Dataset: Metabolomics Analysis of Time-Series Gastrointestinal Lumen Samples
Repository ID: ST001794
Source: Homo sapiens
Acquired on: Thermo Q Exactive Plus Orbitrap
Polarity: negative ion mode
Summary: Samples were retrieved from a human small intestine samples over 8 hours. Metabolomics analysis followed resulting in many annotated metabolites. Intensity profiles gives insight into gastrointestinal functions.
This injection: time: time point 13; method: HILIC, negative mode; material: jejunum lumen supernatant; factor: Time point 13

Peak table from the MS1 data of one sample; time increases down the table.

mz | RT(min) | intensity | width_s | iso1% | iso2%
168.831 | 6.91 | 1.0e5 | 2 | - | -
212.926 | 6.91 | 1.0e5 | 1 | - | -
291.071 | 6.91 | 9.9e4 | 3 | - | -
309.085 | 6.91 | 9.9e4 | 3 | - | -
192.028 | 6.91 | 9.6e4 | 3 | - | -
239.066 | 6.91 | 9.5e4 | 2 | - | -
435.237 | 6.91 | 9.4e4 | 2 | - | -
156.846 | 6.91 | 9.2e4 | 3 | - | -
448.160 | 6.92 | 7.2e5 | 2 | 26 | -
388.079 | 6.92 | 5.0e5 | 3 | 17 | 33
134.863 | 6.92 | 4.1e5 | 8 | - | -
515.118 | 6.92 | 3.5e5 | 3 | 29 | -
525.269 | 6.92 | 2.1e5 | 2 | 35 | -
403.079 | 6.92 | 2.1e5 | 3 | 18 | 41
247.081 | 6.92 | 1.6e5 | 8 | - | -
487.123 | 6.92 | 1.5e5 | 3 | 36 | -
370.153 | 6.92 | 1.5e5 | 2 | - | -
231.063 | 6.92 | 1.1e5 | 3 | - | -
170.832 | 6.92 | 1.1e5 | 3 | - | -
201.087 | 6.92 | 1.1e5 | 3 | - | -
660.341 | 6.93 | 2.9e5 | 2 | 37 | -
221.902 | 6.93 | 2.6e5 | 3 | - | -
158.845 | 6.93 | 2.2e5 | 4 | - | -
219.844 | 6.93 | 2.1e5 | 3 | - | -
289.056 | 6.93 | 2.1e5 | 7 | - | -
258.818 | 6.93 | 1.9e5 | 3 | 12 | 34
256.821 | 6.93 | 1.7e5 | 3 | - | -
136.862 | 6.93 | 1.6e5 | 8 | - | -
253.826 | 6.93 | 1.6e5 | 3 | - | -
129.018 | 6.93 | 1.5e5 | 8 | - | -
177.912 | 6.93 | 1.4e5 | 3 | - | -
221.841 | 6.93 | 1.3e5 | 3 | - | -
203.996 | 6.93 | 1.3e5 | 3 | - | -
169.832 | 6.93 | 1.2e5 | 3 | - | -
261.812 | 6.93 | 1.2e5 | 3 | - | -
364.187 | 6.93 | 1.1e5 | 2 | - | -
167.835 | 6.93 | 9.6e4 | 3 | - | -
207.835 | 6.94 | 5.1e5 | 2 | - | -
205.838 | 6.94 | 4.6e5 | 3 | - | -
369.177 | 6.94 | 4.6e5 | 3 | 17 | -
405.153 | 6.94 | 3.1e5 | 3 | 18 | 38
136.890 | 6.94 | 3.0e5 | 10 | - | -
261.891 | 6.94 | 1.9e5 | 3 | - | -
179.839 | 6.94 | 1.9e5 | 2 | - | -
371.074 | 6.94 | 1.8e5 | 3 | 18 | 32
181.836 | 6.94 | 1.6e5 | 2 | - | -
209.833 | 6.94 | 1.5e5 | 2 | - | -
263.888 | 6.94 | 1.2e5 | 3 | - | -
125.872 | 6.94 | 1.1e5 | 3 | - | -
297.868 | 6.94 | 1.1e5 | 3 | - | -
299.865 | 6.94 | 1.1e5 | 3 | - | -
223.899 | 6.94 | 1.1e5 | 2 | - | -
91.002 | 6.95 | 7.8e5 | 5 | - | -
201.801 | 6.95 | 5.9e5 | 3 | - | -
193.814 | 6.95 | 2.9e5 | 3 | - | -
123.900 | 6.95 | 9.4e4 | 8 | - | -
67.818 | 6.96 | 2.1e5 | 2 | - | -
530.278 | 6.96 | 1.2e5 | 2 | 26 | -
342.166 | 6.97 | 3.9e5 | 2 | 19 | -
378.142 | 6.97 | 1.9e5 | 2 | 16 | 37
505.265 | 6.97 | 1.1e5 | 2 | 30 | -
124.990 | 6.98 | 6.3e5 | 1 | - | -
211.132 | 6.98 | 5.4e5 | 2 | 9 | -
255.109 | 6.98 | 1.4e5 | 3 | - | -
439.159 | 6.98 | 1.2e5 | 2 | - | -
210.125 | 6.98 | 1.2e5 | 2 | - | -
138.018 | 6.98 | 1.2e5 | 6 | - | -
525.269 | 6.98 | 9.4e4 | 2 | - | -
291.086 | 6.99 | 6.6e5 | 3 | 10 | 39
191.018 | 6.99 | 1.6e5 | 7 | - | -
286.114 | 6.99 | 1.5e5 | 2 | 31 | -
75.007 | 6.99 | 1.5e5 | 11 | - | -
225.039 | 6.99 | 1.1e5 | 4 | - | -
217.034 | 6.99 | 9.3e4 | 8 | - | -
314.135 | 6.99 | 9.2e4 | 3 | - | -
245.113 | 6.99 | 3.9e5 | 3 | 12 | -
147.044 | 6.99 | 9.5e4 | 3 | - | -
378.202 | 7.00 | 6.9e5 | 3 | 19 | 15
414.179 | 7.00 | 5.2e5 | 2 | 21 | 32
100.932 | 7.00 | 3.6e5 | 4 | - | -
116.927 | 7.00 | 1.7e5 | 4 | - | -
61.987 | 7.00 | 1.0e5 | 9 | - | -
172.120 | 7.01 | 5.8e5 | 3 | 9 | -
187.940 | 7.01 | 3.2e5 | 4 | - | -
289.092 | 7.01 | 2.0e5 | 8 | 13 | -
357.213 | 7.01 | 1.5e5 | 2 | 18 | -
232.930 | 7.01 | 1.1e5 | 4 | 18 | -
215.055 | 7.01 | 9.5e4 | 5 | - | -
344.218 | 7.02 | 3.6e5 | 2 | 20 | -
366.179 | 7.02 | 3.3e5 | 2 | 17 | 35
269.054 | 7.02 | 3.2e5 | 2 | - | -
278.054 | 7.02 | 1.1e5 | 2 | - | -
330.202 | 7.02 | 5.9e5 | 2 | 17 | -
108.900 | 7.02 | 1.3e5 | 2 | - | -
159.028 | 7.02 | 1.3e5 | 2 | - | -
271.051 | 7.02 | 1.0e5 | 2 | - | -
89.023 | 7.02 | 6.0e5 | 11 | - | -
242.077 | 7.02 | 1.4e5 | 2 | 7 | -
87.007 | 7.02 | 1.1e5 | 11 | - | -
233.077 | 7.03 | 2.5e5 | 1 | 8 | -
